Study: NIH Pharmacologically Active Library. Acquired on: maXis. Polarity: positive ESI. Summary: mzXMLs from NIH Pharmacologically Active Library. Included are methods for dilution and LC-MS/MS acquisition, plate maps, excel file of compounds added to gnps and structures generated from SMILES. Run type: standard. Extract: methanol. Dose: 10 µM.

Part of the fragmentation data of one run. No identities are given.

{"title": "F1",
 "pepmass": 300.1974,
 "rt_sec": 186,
 "msms": [[99.0438, 74.3], [101.0256, 15.8], [102.0905, 68.8], [115.0348, 20.2], [123.1171, 41.2], [128.1052, 18.0], [131.0723, 15.4], [138.9979, 17.3], [145.0480, 87.1], [146.0524, 24.3], [156.0663, 19.1], [159.0623, 61.8], [189.0677, 19.8], [193.1316, 20.2], [201.0220, 19.1], [202.1059, 100.0], [203.1053, 26.8], [207.8893, 15.8], [216.1212, 86.8], [240.1467, 16.5], [242.1434, 25.7], [266.0857, 21.7]]}

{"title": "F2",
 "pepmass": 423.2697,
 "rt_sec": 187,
 "msms": [[68.0029, 23.7], [79.0744, 22.2], [97.1005, 24.6], [121.0767, 71.5], [126.1287, 25.6], [135.0048, 23.7], [144.1750, 23.2], [145.0481, 23.7], [184.1321, 50.7], [198.0418, 23.7], [202.1043, 100.0], [203.0988, 22.2], [228.1205, 27.5], [231.1479, 91.3], [232.1425, 32.4], [245.1512, 22.7], [245.8400, 25.6], [285.1833, 24.6], [286.1854, 45.9], [324.2111, 33.8], [338.1120, 23.2], [345.7526, 22.7]]}

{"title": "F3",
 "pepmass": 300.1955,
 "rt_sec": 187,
 "msms": [[45.0595, 17.7], [99.0428, 63.6], [100.0450, 13.1], [102.0909, 93.1], [108.0924, 11.0], [115.0398, 15.0], [123.1168, 37.0], [124.1131, 17.9], [128.1071, 15.2], [140.1408, 11.4], [145.0470, 100.0], [154.1206, 19.8], [159.0678, 13.9], [160.0689, 18.5], [193.1373, 11.2], [202.1065, 82.5], [203.1082, 16.2], [216.1213, 24.5], [228.1238, 12.1], [239.0101, 11.9], [284.1824, 19.3], [285.2101, 12.5]]}

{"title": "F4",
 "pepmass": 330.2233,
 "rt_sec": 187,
 "msms": [[115.0382, 22.8], [116.1040, 100.0], [117.9184, 15.9], [119.0950, 24.9], [120.0548, 19.6], [123.1164, 23.3], [136.9220, 22.2], [142.1205, 25.4], [145.0488, 27.5], [169.0727, 27.0], [177.0691, 20.6], [185.2232, 13.8], [191.0738, 15.9], [198.1793, 16.4], [222.0916, 19.0], [226.9769, 26.5], [236.8640, 16.9], [241.0577, 18.0], [247.0401, 15.3], [258.1748, 25.9], [299.1067, 16.9], [311.7154, 15.3]]}

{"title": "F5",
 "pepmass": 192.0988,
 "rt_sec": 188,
 "msms": [[106.0637, 47.1], [108.0800, 29.3], [114.0855, 48.8], [114.9460, 37.4], [118.0633, 29.3], [119.9349, 37.4], [134.0596, 35.8], [149.0797, 42.3], [154.9693, 33.3], [163.0734, 26.8], [171.0116, 31.7], [174.0915, 30.1], [181.0766, 40.6], [189.0706, 48.8], [192.0992, 100.0]]}

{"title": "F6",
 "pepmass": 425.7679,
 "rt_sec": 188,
 "msms": [[112.1043, 30.9], [119.8761, 30.9], [121.0748, 60.3], [139.0004, 29.4], [140.1408, 35.3], [143.0921, 40.4], [145.0775, 30.9], [162.0684, 29.4], [197.1355, 41.9], [202.1024, 80.9], [203.1075, 44.1], [231.1458, 100.0], [233.1628, 31.6], [245.1495, 41.2], [263.8665, 29.4], [284.1857, 32.3], [295.1817, 33.8], [326.2107, 32.3], [358.9863, 33.8], [391.1703, 37.5], [411.3633, 31.6], [425.7659, 33.1]]}

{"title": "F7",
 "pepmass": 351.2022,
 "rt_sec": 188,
 "msms": [[101.0249, 38.9], [184.1277, 39.8], [191.0738, 43.5], [201.0053, 45.4], [208.1163, 47.2], [219.0675, 45.4], [220.1013, 41.7], [222.1035, 39.8], [249.0055, 40.7], [250.8967, 47.2], [251.0954, 40.7], [252.0972, 66.7], [266.1170, 100.0], [267.1195, 47.2], [279.2481, 50.9], [280.1382, 64.8], [292.1414, 46.3], [294.1426, 63.9], [295.1595, 51.9], [306.1494, 63.9], [321.1509, 40.7], [323.1781, 63.9]]}

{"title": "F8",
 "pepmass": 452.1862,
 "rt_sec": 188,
 "msms": [[100.1067, 23.1], [153.0845, 35.6], [202.1979, 28.8], [203.0904, 31.2], [204.0731, 35.6], [205.0809, 28.8], [209.1656, 24.4], [221.0961, 26.2], [226.9799, 27.5], [232.1063, 26.2], [237.0417, 30.0], [247.1196, 35.0], [258.1045, 27.5], [271.8835, 28.1], [282.8719, 26.2], [290.1581, 57.5], [301.1481, 23.8], [344.1696, 41.9], [345.1670, 35.6], [346.1194, 25.0], [434.7662, 27.5], [452.1928, 100.0]]}

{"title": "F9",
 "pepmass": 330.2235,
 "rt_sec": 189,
 "msms": [[76.0265, 15.1], [95.0851, 27.0], [99.0401, 11.9], [111.0950, 12.5], [115.0388, 30.8], [115.0613, 11.6], [116.0777, 14.5], [116.1062, 100.0], [121.1017, 16.3], [123.1162, 27.3], [139.9335, 13.7], [142.1228, 13.7], [160.0879, 12.5], [165.0697, 16.0], [169.0469, 17.2], [172.0804, 14.0], [183.1297, 12.5], [198.1905, 13.4], [209.0735, 14.8], [273.1452, 16.0], [301.0721, 15.4], [321.7861, 13.7]]}

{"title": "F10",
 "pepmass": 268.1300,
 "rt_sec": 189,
 "msms": [[67.0885, 5.7], [70.0785, 6.2], [76.0803, 6.5], [116.1098, 5.7], [117.0662, 6.1], [145.0550, 9.3], [162.1723, 4.9], [178.8002, 6.1], [189.0671, 32.5], [190.0742, 37.3], [191.0215, 5.3], [191.0831, 100.0], [192.0877, 16.8], [193.0930, 5.8], [201.0759, 9.2], [205.0624, 5.5], [218.0743, 5.9], [219.0769, 40.3], [220.0780, 10.2], [222.0876, 5.3], [229.0701, 8.6], [237.0942, 26.2]]}

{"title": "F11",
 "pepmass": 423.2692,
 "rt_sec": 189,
 "msms": [[72.9669, 39.1], [97.9202, 40.0], [101.0209, 36.5], [105.0698, 34.8], [115.0634, 52.2], [121.0514, 35.6], [121.0764, 90.4], [145.0459, 36.5], [184.1304, 47.8], [190.1203, 35.6], [192.0711, 41.7], [231.1485, 100.0], [232.1524, 76.5], [245.1448, 40.0], [258.8501, 44.3], [297.6945, 35.6], [318.8721, 46.9], [324.2186, 43.5], [327.2397, 38.3], [367.2622, 34.8], [404.9496, 34.8], [421.2030, 34.8]]}

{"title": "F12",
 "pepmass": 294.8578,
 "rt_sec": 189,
 "msms": [[47.9946, 16.3], [95.0928, 14.9], [100.1187, 18.1], [101.0229, 16.7], [102.0924, 100.0], [115.0384, 28.6], [123.1169, 87.3], [128.1042, 36.6], [140.0395, 19.9], [143.0910, 52.5], [144.0580, 15.2], [145.0490, 94.6], [156.1037, 34.1], [159.0621, 33.0], [187.1079, 15.2], [202.1071, 92.8], [202.1357, 17.0], [216.1228, 50.0], [227.1418, 23.5], [228.1178, 21.0], [228.1479, 28.6], [241.2864, 15.9]]}

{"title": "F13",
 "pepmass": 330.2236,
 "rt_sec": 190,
 "msms": [[49.0706, 3.3], [92.0603, 3.3], [95.0851, 3.9], [98.0620, 4.2], [105.0759, 4.6], [109.0963, 4.2], [109.9754, 3.9], [110.1019, 4.2], [115.0383, 16.2], [115.9716, 4.4], [116.0337, 3.5], [116.1057, 100.0], [116.1341, 3.2], [117.1111, 10.5], [118.1101, 3.8], [123.1166, 21.1], [142.1203, 12.4], [154.1206, 3.5], [200.9488, 3.2], [217.0629, 3.6], [301.1584, 3.9], [330.2224, 7.0]]}

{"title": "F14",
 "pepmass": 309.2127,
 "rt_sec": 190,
 "msms": [[99.0461, 20.8], [100.1087, 16.3], [108.0448, 23.3], [117.1093, 17.3], [123.1142, 19.3], [134.0630, 16.8], [134.8893, 12.9], [136.0364, 34.6], [136.0662, 20.8], [137.0361, 17.8], [158.9290, 20.8], [159.0704, 38.6], [172.8096, 18.8], [179.0504, 15.8], [182.1183, 15.3], [192.0996, 100.0], [193.1007, 27.2], [213.0030, 19.3], [217.1216, 29.2], [237.1244, 22.3], [240.1561, 14.4], [289.1970, 13.4]]}

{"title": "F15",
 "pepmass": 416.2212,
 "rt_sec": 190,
 "msms": [[61.9619, 16.3], [99.0422, 26.1], [99.0778, 13.5], [102.0880, 14.7], [115.0358, 40.8], [123.1183, 19.0], [138.0165, 14.1], [155.0536, 13.2], [159.0627, 33.4], [202.1075, 13.5], [203.1102, 12.6], [216.0407, 15.0], [216.1212, 100.0], [217.1294, 28.8], [234.9716, 13.2], [242.1386, 18.4], [243.1376, 14.4], [284.0783, 13.2], [291.8568, 14.7], [309.9292, 13.8], [313.2106, 13.2], [396.7920, 15.3]]}

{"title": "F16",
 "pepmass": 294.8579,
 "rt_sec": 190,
 "msms": [[74.0009, 27.5], [99.0428, 39.5], [102.0909, 85.5], [103.1000, 23.5], [107.9703, 28.0], [115.0378, 44.0], [118.0351, 22.5], [119.0906, 19.0], [121.0995, 20.5], [123.1155, 36.5], [136.9360, 22.0], [145.0484, 62.0], [146.0477, 19.0], [147.0524, 25.5], [159.0616, 65.5], [164.1069, 21.5], [202.1063, 100.0], [216.1214, 33.0], [227.1358, 19.5], [228.1330, 24.0], [228.1689, 31.5], [245.1510, 19.5]]}

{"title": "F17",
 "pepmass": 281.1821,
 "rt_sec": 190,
 "msms": [[59.0666, 31.0], [62.0183, 25.6], [83.8946, 28.0], [102.0920, 24.4], [105.0310, 24.4], [108.0841, 25.0], [116.1055, 25.0], [123.0432, 23.8], [123.1168, 35.1], [134.0584, 27.4], [137.0586, 100.0], [144.0938, 39.3], [145.0484, 55.4], [146.0573, 37.5], [147.0663, 29.8], [159.0595, 30.3], [171.9759, 25.6], [186.0296, 28.0], [193.0737, 27.4], [202.1049, 74.4], [203.0989, 29.2], [208.0959, 75.0]]}

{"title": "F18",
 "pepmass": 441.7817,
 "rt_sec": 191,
 "msms": [[45.0515, 34.6], [102.0923, 37.7], [115.0378, 39.2], [123.1211, 44.6], [143.0921, 38.5], [162.0785, 30.8], [164.0789, 36.2], [183.9117, 32.3], [184.1331, 43.8], [198.9253, 33.8], [202.1032, 100.0], [216.1165, 32.3], [216.9075, 29.2], [230.8646, 30.8], [243.9744, 37.7], [262.7910, 32.3], [284.1830, 30.8], [285.1932, 44.6], [313.2036, 32.3], [334.7244, 43.8], [335.1870, 40.0], [424.2025, 30.0]]}

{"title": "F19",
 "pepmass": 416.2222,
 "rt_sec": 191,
 "msms": [[76.9875, 13.1], [99.0425, 49.5], [102.0915, 30.2], [109.0139, 15.5], [115.0386, 25.7], [116.0403, 13.6], [123.1157, 23.0], [124.1200, 16.0], [141.0176, 13.6], [145.0481, 72.5], [146.0528, 13.9], [151.0791, 15.0], [159.0657, 31.3], [160.0666, 19.0], [160.9831, 13.1], [176.0904, 19.0], [178.0371, 15.0], [202.1078, 100.0], [216.1208, 93.1], [228.1163, 16.3], [280.8301, 12.6], [298.2123, 14.7]]}

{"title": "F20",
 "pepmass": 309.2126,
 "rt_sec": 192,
 "msms": [[72.9397, 29.8], [91.0547, 28.5], [123.1142, 36.4], [136.0379, 92.7], [137.0373, 27.8], [143.0968, 51.7], [145.0439, 28.5], [145.0775, 34.4], [159.0562, 38.4], [159.0663, 27.1], [160.0803, 31.1], [164.1095, 28.5], [178.0876, 29.8], [192.1014, 100.0], [193.0985, 38.4], [195.1145, 28.5], [202.1078, 35.8], [203.0960, 27.8], [203.1216, 35.1], [236.1272, 35.1], [243.1325, 27.8], [272.1591, 31.1]]}

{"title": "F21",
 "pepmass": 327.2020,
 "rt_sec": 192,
 "msms": [[51.0023, 15.1], [99.0421, 15.8], [108.0779, 16.4], [115.0657, 18.7], [116.1088, 26.4], [121.0754, 15.1], [123.0260, 18.3], [130.0671, 16.4], [136.1115, 25.1], [144.0795, 15.4], [160.0724, 16.7], [169.0546, 16.7], [173.0844, 15.4], [174.0949, 22.8], [186.0891, 21.5], [199.0797, 17.4], [227.1144, 18.3], [239.1269, 17.7], [245.1540, 16.1], [309.1910, 54.6], [310.1960, 20.9], [327.2063, 100.0]]}

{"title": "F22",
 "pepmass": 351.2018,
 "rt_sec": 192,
 "msms": [[123.1164, 24.0], [147.0738, 26.8], [158.9240, 27.9], [172.0908, 30.2], [178.0769, 35.2], [191.0682, 30.2], [202.1101, 30.2], [206.0910, 30.7], [210.1108, 24.6], [221.1344, 33.0], [222.1153, 38.5], [236.1323, 33.5], [250.0885, 28.5], [252.0960, 25.1], [265.9787, 33.0], [266.1129, 54.2], [277.1664, 24.0], [280.1307, 100.0], [294.1451, 38.5], [302.1920, 29.6], [308.1565, 25.1], [321.1759, 33.5]]}

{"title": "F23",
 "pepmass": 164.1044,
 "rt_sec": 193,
 "msms": [[53.8951, 22.2], [86.0597, 19.0], [89.0392, 18.2], [91.0533, 19.8], [110.0960, 17.5], [117.0573, 100.0], [118.0373, 17.1], [118.0631, 61.1], [121.0842, 25.8], [128.0546, 15.5], [130.0696, 57.5], [131.0676, 17.9], [142.0606, 20.2], [144.0747, 15.1], [145.0512, 15.5], [146.0571, 52.4], [148.0316, 22.6], [155.0659, 13.9], [158.0562, 31.0], [159.0620, 18.2], [160.0745, 33.7], [161.0807, 16.3]]}

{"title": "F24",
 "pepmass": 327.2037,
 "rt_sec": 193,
 "msms": [[70.0518, 53.6], [123.0215, 57.7], [130.0671, 47.4], [145.0439, 45.4], [155.0684, 52.6], [160.0774, 51.6], [169.0856, 45.4], [170.0628, 52.6], [173.0845, 55.7], [178.0929, 50.5], [184.0759, 45.4], [185.0688, 44.3], [186.0895, 71.1], [197.0852, 46.4], [199.0994, 47.4], [213.8695, 56.7], [225.1006, 48.5], [235.1333, 45.4], [253.1365, 47.4], [254.1640, 46.4], [290.9089, 52.6], [327.2026, 100.0]]}

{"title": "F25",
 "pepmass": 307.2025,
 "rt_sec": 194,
 "msms": [[95.0839, 19.7], [99.0440, 52.7], [100.1122, 27.5], [101.0202, 23.1], [102.0902, 52.5], [108.0412, 20.5], [115.0368, 18.4], [116.1056, 100.0], [123.1174, 61.3], [136.0378, 87.0], [142.1223, 16.1], [145.0490, 88.8], [146.0500, 25.5], [159.0635, 23.6], [166.1967, 17.1], [192.1019, 39.5], [193.1019, 17.7], [202.1060, 96.4], [203.1102, 16.9], [216.1249, 19.5], [236.1241, 21.8], [280.9169, 14.8]]}

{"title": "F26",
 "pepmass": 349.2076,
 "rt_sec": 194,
 "msms": [[65.9715, 22.4], [107.0482, 46.6], [108.0514, 21.3], [114.0535, 71.6], [116.0689, 32.8], [123.1163, 25.0], [143.0958, 52.2], [145.0483, 66.1], [147.0807, 66.1], [158.0809, 46.3], [159.0319, 20.2], [202.1061, 88.8], [208.1018, 22.4], [222.1109, 100.0], [223.1180, 31.7], [234.1254, 40.3], [235.1271, 22.0], [254.1164, 20.9], [280.1320, 20.2], [308.1621, 44.8], [321.1535, 41.0], [349.2099, 28.0]]}

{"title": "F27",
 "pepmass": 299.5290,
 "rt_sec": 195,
 "msms": [[79.0656, 21.6], [93.0561, 46.6], [99.0459, 29.4], [112.0768, 22.1], [115.0647, 22.5], [115.9018, 25.5], [116.1053, 80.4], [117.1157, 22.5], [123.1144, 45.6], [131.0063, 28.9], [143.0925, 30.4], [145.0501, 67.1], [159.0650, 46.1], [162.0709, 43.6], [186.9200, 23.5], [199.1049, 23.0], [201.9913, 22.5], [202.1073, 82.9], [203.1100, 26.0], [216.1243, 100.0], [223.1071, 25.0], [227.1358, 22.1]]}

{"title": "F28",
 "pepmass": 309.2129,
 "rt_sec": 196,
 "msms": [[99.0425, 9.1], [100.1111, 19.3], [101.1199, 11.5], [102.0906, 8.9], [103.0979, 11.8], [115.0355, 8.9], [116.1057, 14.6], [121.0753, 9.7], [133.0692, 8.6], [136.0380, 100.0], [145.0457, 23.5], [146.0499, 14.2], [165.1078, 10.0], [176.1246, 9.8], [179.0514, 13.1], [192.0993, 51.4], [193.1054, 10.0], [202.1088, 15.1], [203.1122, 9.7], [210.9800, 8.7], [236.1310, 16.0], [260.1516, 10.9]]}

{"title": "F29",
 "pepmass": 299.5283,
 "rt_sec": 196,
 "msms": [[85.9323, 21.4], [95.0869, 25.6], [99.0432, 36.7], [101.0188, 18.8], [116.1064, 58.1], [118.0480, 19.7], [123.1146, 76.5], [129.8627, 20.5], [134.9771, 23.1], [142.1246, 21.4], [143.0348, 21.4], [143.0954, 23.5], [145.0481, 100.0], [146.0446, 20.1], [159.0645, 20.1], [162.0809, 20.5], [196.0107, 22.2], [202.1050, 79.9], [213.1510, 21.8], [216.1231, 28.6], [218.1344, 20.1], [226.1647, 27.8]]}

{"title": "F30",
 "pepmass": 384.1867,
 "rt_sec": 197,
 "msms": [[102.0436, 19.4], [105.0350, 25.3], [107.0498, 31.2], [135.0464, 17.7], [148.0823, 19.4], [150.0922, 20.4], [163.0315, 21.5], [164.0533, 24.2], [173.0005, 21.0], [177.0424, 23.1], [178.0627, 21.5], [191.0318, 78.5], [192.0350, 20.4], [202.1060, 19.4], [206.0551, 55.4], [207.0668, 18.8], [219.0820, 18.3], [221.0796, 100.0], [222.0814, 23.7], [294.9963, 21.0], [346.1487, 18.3], [354.0234, 26.9]]}

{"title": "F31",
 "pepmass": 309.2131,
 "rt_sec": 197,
 "msms": [[77.0800, 15.3], [81.9461, 19.9], [93.0694, 27.3], [100.0508, 22.7], [100.1123, 69.9], [107.9081, 20.4], [108.0488, 20.8], [119.0557, 22.2], [135.8270, 17.6], [136.0057, 15.7], [136.0392, 72.2], [143.0800, 20.4], [153.0621, 13.9], [155.9792, 15.7], [179.0449, 14.4], [180.0635, 16.2], [192.1000, 100.0], [193.1000, 22.2], [200.8526, 13.9], [207.8863, 16.7], [236.1281, 56.9], [277.0833, 12.5]]}

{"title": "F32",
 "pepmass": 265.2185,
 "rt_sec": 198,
 "msms": [[61.9963, 12.8], [63.0318, 12.3], [66.0862, 13.2], [78.0160, 13.5], [100.1115, 100.0], [119.0889, 12.5], [131.0813, 23.6], [133.0978, 19.9], [145.1013, 12.5], [147.1155, 19.4], [149.0965, 12.8], [149.1410, 13.7], [159.1145, 15.1], [161.0966, 15.4], [161.1269, 18.0], [171.1184, 14.0], [172.1260, 12.3], [197.1373, 16.1], [205.0207, 17.0], [213.1641, 13.5], [225.1697, 13.2], [265.2175, 13.2]]}

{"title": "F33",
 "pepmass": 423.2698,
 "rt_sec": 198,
 "msms": [[68.9978, 9.6], [100.0528, 13.0], [100.9007, 11.2], [121.0765, 31.7], [122.0804, 33.0], [143.0895, 11.2], [149.1524, 10.0], [150.0726, 9.6], [166.0323, 10.3], [202.1127, 9.1], [219.1555, 11.2], [231.1502, 100.0], [232.1511, 27.7], [233.1533, 10.3], [303.1716, 9.1], [313.2102, 9.1], [323.2297, 12.1], [325.9084, 12.7], [357.0612, 10.9], [360.1898, 9.1], [388.9055, 9.1], [421.2269, 11.8]]}

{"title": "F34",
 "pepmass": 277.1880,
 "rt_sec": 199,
 "msms": [[89.0093, 15.4], [100.0738, 100.0], [101.9070, 12.6], [102.0797, 14.6], [107.0848, 16.2], [122.0783, 13.8], [124.0833, 20.2], [124.1210, 12.6], [134.9771, 19.4], [155.0534, 15.8], [162.1290, 11.9], [165.8939, 11.9], [180.9195, 15.0], [185.1092, 12.6], [185.9171, 16.6], [202.1156, 15.8], [212.9331, 15.4], [216.9396, 13.0], [231.0943, 13.0], [232.0606, 17.4], [234.9501, 13.0], [246.1494, 12.6]]}

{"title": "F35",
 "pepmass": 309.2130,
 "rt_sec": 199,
 "msms": [[95.0927, 11.7], [98.0895, 19.1], [100.1101, 25.8], [102.0939, 19.1], [108.0434, 29.7], [136.0395, 100.0], [136.1706, 11.7], [137.0394, 16.6], [155.0385, 15.6], [179.0529, 13.1], [180.0668, 17.3], [192.1004, 76.7], [192.9960, 8.1], [193.1003, 17.7], [202.1100, 13.4], [202.8634, 9.2], [208.9496, 7.8], [215.8796, 14.8], [232.8587, 7.8], [236.1247, 29.3], [238.0814, 11.0]]}

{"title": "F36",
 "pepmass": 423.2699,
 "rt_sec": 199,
 "msms": [[88.0206, 13.8], [103.0353, 11.6], [119.0623, 15.4], [120.8652, 11.3], [121.0742, 74.9], [122.0761, 16.1], [133.9892, 10.9], [155.0559, 16.4], [166.0709, 13.2], [176.1431, 16.7], [190.0981, 14.5], [202.0986, 14.1], [211.0812, 12.2], [220.1439, 11.9], [231.1490, 100.0], [232.1546, 25.1], [233.1473, 12.5], [245.1445, 13.2], [264.0409, 12.9], [296.8868, 10.9], [313.1927, 17.0], [326.7498, 11.9]]}

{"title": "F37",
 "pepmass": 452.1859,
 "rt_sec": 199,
 "msms": [[163.0351, 19.4], [174.0939, 17.8], [175.1118, 21.1], [205.0749, 22.7], [209.1654, 21.9], [232.0937, 18.6], [247.1176, 100.0], [254.2400, 18.2], [260.1451, 17.8], [290.1584, 31.6], [296.9588, 21.9], [301.1167, 18.6], [302.8773, 17.0], [311.1355, 17.0], [326.1565, 25.9], [327.2249, 18.2], [328.1528, 18.6], [330.7376, 22.7], [344.1689, 89.5], [344.2073, 20.6], [345.1700, 45.8], [452.1887, 91.5]]}

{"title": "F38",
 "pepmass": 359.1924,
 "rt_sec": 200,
 "msms": [[108.0365, 31.5], [112.0832, 16.5], [129.1064, 28.3], [133.9801, 43.3], [137.0594, 32.3], [153.0131, 24.4], [165.0572, 100.0], [194.9867, 29.9], [201.1097, 29.9], [204.0816, 31.5], [234.9624, 27.6], [248.9458, 30.7], [258.0469, 26.0], [258.9781, 26.0], [268.9638, 44.9], [281.1906, 17.3], [295.1850, 11.0], [317.8847, 42.5], [322.8652, 36.2], [325.0577, 30.7]]}

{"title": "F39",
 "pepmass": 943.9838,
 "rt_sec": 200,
 "msms": [[109.9712, 22.1], [136.0732, 27.5], [239.0901, 24.2], [346.2638, 11.4], [503.9326, 19.5], [543.6943, 22.8], [559.7814, 17.4], [590.1328, 3.4], [607.8052, 20.1], [628.7993, 22.1], [653.7123, 26.9], [656.7591, 24.2], [710.6565, 11.4], [728.6611, 17.4], [731.6353, 20.8], [749.9947, 18.1], [810.7452, 6.0], [929.0920, 5.4], [943.9840, 100.0]]}

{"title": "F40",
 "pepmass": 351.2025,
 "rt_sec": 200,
 "msms": [[48.0249, 23.2], [111.0446, 23.6], [179.0851, 23.2], [190.0626, 23.6], [208.1138, 22.7], [221.1256, 21.8], [240.1962, 25.0], [253.1064, 45.5], [254.1481, 26.8], [265.1125, 25.9], [266.1218, 38.6], [267.1305, 41.8], [277.1681, 30.0], [279.1927, 26.4], [280.1266, 35.0], [281.1405, 27.7], [294.1435, 100.0], [295.1493, 25.0], [307.1483, 23.6], [308.1733, 22.7], [322.1728, 29.5], [323.1823, 25.5]]}

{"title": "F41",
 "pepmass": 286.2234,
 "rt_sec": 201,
 "msms": [[57.9749, 47.8], [83.8910, 43.5], [100.1105, 46.7], [104.0501, 70.7], [105.0697, 42.4], [106.0842, 52.2], [107.0869, 41.3], [119.0819, 100.0], [123.1297, 67.4], [129.0725, 48.9], [133.1014, 46.7], [145.0463, 54.3], [165.1233, 42.4], [166.9597, 43.5], [173.1316, 64.1], [181.0830, 53.3], [188.1548, 44.6], [208.9383, 52.2], [225.1513, 50.0], [235.2035, 50.0], [255.2059, 42.4], [271.1975, 50.0]]}

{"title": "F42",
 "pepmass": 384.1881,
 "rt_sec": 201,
 "msms": [[79.0073, 15.1], [103.0535, 16.8], [121.0645, 15.4], [135.0432, 17.1], [147.0235, 14.0], [160.0526, 14.4], [163.0363, 29.4], [177.0495, 25.0], [178.0573, 14.7], [191.0336, 41.4], [192.0360, 15.4], [199.1218, 14.0], [206.0602, 25.7], [207.0752, 17.1], [221.0250, 20.9], [221.0820, 100.0], [223.0953, 14.4], [243.0333, 18.5], [295.1953, 14.7], [295.8694, 18.2], [313.2024, 16.1], [336.0840, 15.8]]}

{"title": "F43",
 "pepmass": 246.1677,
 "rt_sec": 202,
 "msms": [[95.0587, 31.0], [100.1147, 17.5], [119.0472, 11.8], [120.0570, 100.0], [122.9376, 13.8], [137.0673, 15.1], [138.0750, 12.1], [138.1311, 16.2], [145.0496, 37.4], [147.8186, 6.1], [156.9504, 11.5], [160.0300, 9.8], [161.0261, 14.8], [162.0757, 13.1], [170.7878, 12.8], [173.1342, 14.8], [184.1061, 9.8], [198.1288, 15.5], [211.9267, 13.5], [219.0999, 6.1]]}

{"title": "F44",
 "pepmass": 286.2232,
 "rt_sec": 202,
 "msms": [[99.0758, 33.6], [100.1114, 100.0], [101.0193, 37.1], [101.1149, 73.6], [107.0903, 35.7], [119.9741, 34.3], [126.0522, 32.2], [149.1161, 35.0], [159.0646, 32.9], [161.1272, 34.3], [170.0576, 34.3], [170.1069, 72.1], [173.1331, 55.7], [175.1515, 32.2], [192.1621, 32.2], [208.1220, 33.6], [216.1460, 40.0], [231.1581, 32.9], [232.1791, 32.2], [246.1774, 34.3], [263.8956, 37.1], [271.2056, 48.6]]}

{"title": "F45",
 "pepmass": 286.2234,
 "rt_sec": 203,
 "msms": [[73.8845, 43.9], [92.0548, 29.9], [100.1102, 100.0], [105.0738, 31.8], [116.0668, 35.0], [117.0640, 43.9], [119.1361, 33.8], [122.1025, 36.9], [133.0853, 36.3], [142.1175, 32.5], [143.0925, 42.0], [145.0503, 51.0], [145.0960, 36.3], [153.0549, 31.2], [155.1030, 29.9], [157.1053, 38.8], [161.1317, 51.6], [173.1277, 56.1], [201.1224, 35.0], [213.1452, 30.6], [229.1107, 33.1], [245.1446, 29.9]]}

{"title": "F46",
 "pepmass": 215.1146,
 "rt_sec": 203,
 "msms": [[99.0004, 29.9], [111.0424, 33.8], [113.9706, 33.1], [128.0613, 29.2], [130.0602, 26.0], [131.0753, 38.3], [137.9065, 32.5], [141.9562, 26.6], [145.0894, 28.6], [154.0661, 27.9], [157.0500, 24.7], [158.0582, 29.9], [159.0656, 31.8], [167.0779, 25.3], [171.0871, 27.3], [172.0715, 45.5], [172.0972, 86.4], [173.0986, 57.1], [174.0924, 100.0], [186.0176, 23.4], [200.0949, 52.6], [201.0954, 36.4]]}

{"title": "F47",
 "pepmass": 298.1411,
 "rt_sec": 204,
 "msms": [[83.1088, 35.8], [101.0248, 27.8], [102.0868, 37.7], [107.8917, 35.1], [112.8937, 26.5], [116.1140, 33.1], [143.0896, 28.5], [143.1230, 33.1], [145.0558, 27.8], [159.0569, 30.5], [178.0766, 29.2], [186.1214, 35.1], [190.0807, 53.0], [191.0827, 100.0], [192.0913, 34.4], [193.0652, 29.8], [193.1123, 29.8], [202.1037, 60.9], [219.0828, 55.0], [237.0947, 60.9], [283.0994, 32.4], [296.1602, 30.5]]}

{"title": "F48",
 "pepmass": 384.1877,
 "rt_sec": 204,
 "msms": [[95.0520, 15.3], [120.0220, 17.0], [121.0666, 17.0], [127.1709, 22.6], [128.1086, 17.9], [159.0544, 16.2], [160.0500, 22.1], [162.0657, 22.6], [163.0374, 35.7], [164.0303, 18.7], [175.0406, 17.4], [177.0581, 59.1], [178.0591, 20.8], [190.9911, 15.7], [191.0318, 40.4], [194.0483, 21.7], [205.0487, 19.6], [206.0566, 30.6], [207.0579, 17.0], [221.0792, 100.0], [288.9600, 18.7], [300.1435, 19.2]]}

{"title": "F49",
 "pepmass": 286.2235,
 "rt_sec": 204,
 "msms": [[44.9633, 18.8], [49.0008, 18.8], [100.1109, 100.0], [106.8974, 19.4], [114.0917, 18.8], [117.0686, 31.2], [119.0869, 15.9], [121.0977, 16.9], [123.1074, 16.6], [131.0881, 16.9], [145.0480, 15.6], [145.0983, 21.7], [149.1315, 16.6], [155.0846, 25.2], [161.1278, 38.2], [173.1272, 41.4], [179.1434, 17.2], [185.1335, 16.9], [213.1639, 21.0], [216.1574, 18.5], [253.1939, 19.4], [271.2091, 29.6]]}

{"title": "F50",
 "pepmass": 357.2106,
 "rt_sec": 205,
 "msms": [[102.0949, 15.1], [114.8581, 13.4], [115.0696, 14.0], [119.0557, 18.2], [123.1143, 61.2], [143.0915, 69.0], [144.0800, 57.0], [145.0293, 13.7], [145.0465, 34.6], [145.0864, 14.2], [152.0370, 15.1], [154.8600, 19.6], [156.0959, 16.5], [159.0613, 38.5], [161.0789, 14.2], [179.1087, 14.2], [180.1010, 15.9], [200.1058, 15.4], [202.1064, 93.8], [203.1071, 22.1], [216.1216, 100.0], [227.1358, 19.3]]}

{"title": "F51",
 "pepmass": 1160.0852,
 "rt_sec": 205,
 "msms": [[55.9587, 10.1], [66.0409, 10.5], [98.9132, 8.1], [133.9752, 8.1], [153.1310, 7.0], [164.1169, 9.3], [188.9061, 8.1], [192.0266, 7.6], [239.0857, 100.0], [240.0902, 23.1], [241.0669, 7.2], [241.0980, 10.1], [242.0750, 9.1], [616.8718, 7.2], [768.8342, 7.0], [790.2123, 7.6], [826.1581, 8.1], [921.3109, 9.5], [943.9984, 7.0], [946.6638, 9.3], [987.7205, 9.5], [1115.6208, 7.0]]}

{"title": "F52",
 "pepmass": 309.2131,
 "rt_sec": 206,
 "msms": [[46.9277, 11.5], [70.0085, 6.4], [89.9809, 9.6], [100.1103, 29.1], [101.1148, 9.0], [108.0443, 20.8], [111.8767, 6.4], [123.0677, 6.9], [135.0511, 7.3], [136.0387, 70.6], [137.0434, 11.0], [145.0391, 8.5], [150.0849, 8.5], [179.0592, 6.4], [180.0649, 13.2], [192.1001, 100.0], [193.1017, 10.0], [194.1093, 11.7], [231.2094, 5.8], [236.1256, 20.6], [237.1270, 11.3], [257.0469, 6.9]]}

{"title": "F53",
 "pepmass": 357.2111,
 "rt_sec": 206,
 "msms": [[54.0004, 20.4], [98.9707, 15.8], [99.0420, 33.0], [106.0800, 20.1], [112.0557, 22.6], [115.1551, 19.0], [117.0683, 17.9], [123.1141, 16.8], [124.1210, 16.1], [128.1086, 16.5], [143.0792, 34.8], [144.0784, 100.0], [146.0957, 16.8], [155.0713, 17.6], [162.0885, 17.9], [202.1090, 74.9], [212.1282, 29.8], [216.1234, 40.5], [217.1273, 17.2], [242.1359, 16.1], [283.9171, 15.4], [302.1953, 15.8]]}

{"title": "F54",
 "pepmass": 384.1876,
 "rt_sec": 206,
 "msms": [[77.0888, 19.8], [119.0471, 15.6], [127.0071, 12.6], [135.0410, 15.9], [135.0766, 13.8], [163.0359, 37.7], [167.0714, 14.1], [177.0527, 32.6], [178.0567, 20.7], [183.1080, 13.2], [190.9223, 12.0], [191.0321, 100.0], [191.0681, 15.3], [192.0315, 23.7], [193.0348, 12.9], [206.0582, 47.3], [221.0805, 81.2], [222.0795, 23.7], [247.1118, 16.5], [252.0581, 13.2], [306.9507, 12.9], [313.1967, 12.3]]}

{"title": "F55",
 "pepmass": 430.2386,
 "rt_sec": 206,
 "msms": [[45.9200, 6.8], [99.0417, 18.2], [99.0618, 6.6], [100.0409, 5.5], [101.0868, 6.0], [102.0939, 12.2], [115.0371, 27.0], [116.0387, 5.7], [117.0446, 6.0], [123.0965, 5.9], [123.1164, 11.5], [124.1188, 6.6], [133.0485, 5.4], [156.8880, 6.8], [159.0629, 50.7], [160.0676, 7.2], [176.0930, 5.7], [216.1211, 100.0], [242.1397, 12.4], [263.0716, 6.3], [325.8511, 5.9], [391.9143, 5.7]]}

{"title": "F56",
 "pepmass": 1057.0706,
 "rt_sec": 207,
 "msms": [[136.0725, 67.4], [193.1206, 25.1], [409.0651, 22.9], [480.8043, 18.9], [620.4071, 13.1], [638.2524, 28.6], [648.8001, 14.3], [722.7786, 17.7], [747.9570, 18.9], [771.8347, 12.6], [813.6660, 42.3], [867.6995, 15.4], [878.8338, 21.7], [888.3890, 18.3], [922.0067, 20.0], [930.5056, 20.6], [943.9048, 12.6], [943.9765, 100.0], [944.0761, 29.7], [944.9631, 20.6], [945.0426, 13.1], [948.5826, 20.0]]}

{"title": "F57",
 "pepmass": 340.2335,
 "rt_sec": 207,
 "msms": [[53.9200, 8.3], [82.0237, 8.9], [95.9741, 9.9], [97.8631, 7.0], [102.9828, 8.6], [123.1208, 6.5], [134.9448, 6.7], [157.0601, 6.8], [164.0764, 7.3], [176.1063, 9.2], [180.8581, 7.5], [193.0875, 7.0], [194.0950, 62.4], [195.1026, 100.0], [196.1061, 20.5], [196.9455, 6.7], [197.1159, 8.3], [221.1086, 16.7], [234.1150, 8.4], [239.1162, 70.4], [240.1211, 12.3], [290.9089, 6.8]]}

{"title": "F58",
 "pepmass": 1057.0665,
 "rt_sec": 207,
 "msms": [[136.0722, 93.0], [137.0734, 59.0], [138.1568, 26.0], [469.1748, 44.0], [562.1575, 30.0], [586.8060, 46.0], [625.9228, 28.0], [652.6594, 40.0], [677.9584, 36.0], [688.8906, 40.0], [773.6280, 32.0], [782.6782, 26.0], [801.2408, 23.0], [807.6708, 20.0], [812.5769, 26.0], [815.6266, 20.0], [849.9504, 22.0], [893.6478, 27.0], [943.9836, 100.0], [944.3582, 24.0], [944.9796, 34.0], [945.0197, 48.0]]}

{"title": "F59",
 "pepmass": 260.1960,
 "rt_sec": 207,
 "msms": [[45.0582, 25.4], [78.0565, 33.5], [103.0505, 21.8], [115.0508, 24.4], [123.0811, 21.8], [128.0614, 26.9], [128.9278, 32.0], [162.1261, 61.9], [163.1297, 22.8], [171.0969, 24.4], [174.1283, 21.8], [175.9532, 24.4], [185.1148, 19.8], [188.0320, 27.9], [198.9253, 18.8], [200.9291, 21.3], [217.9406, 21.8], [218.9320, 21.8], [242.1887, 100.0], [243.1930, 25.9], [244.2014, 22.3], [260.1979, 52.8]]}

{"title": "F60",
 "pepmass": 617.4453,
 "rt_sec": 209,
 "msms": [[91.0548, 4.6], [100.1123, 21.1], [121.1011, 3.7], [128.0750, 3.9], [149.1328, 12.8], [157.0993, 7.2], [159.1228, 5.3], [197.1285, 4.8], [253.1941, 9.3], [271.2058, 3.9], [272.2139, 3.8], [398.3061, 6.2], [412.3188, 6.2], [416.3179, 13.5], [459.3199, 4.1], [472.3410, 100.0], [473.3417, 25.0], [474.3428, 7.0], [557.4285, 12.9], [558.4186, 5.7], [571.4425, 4.2], [617.4470, 13.1]]}
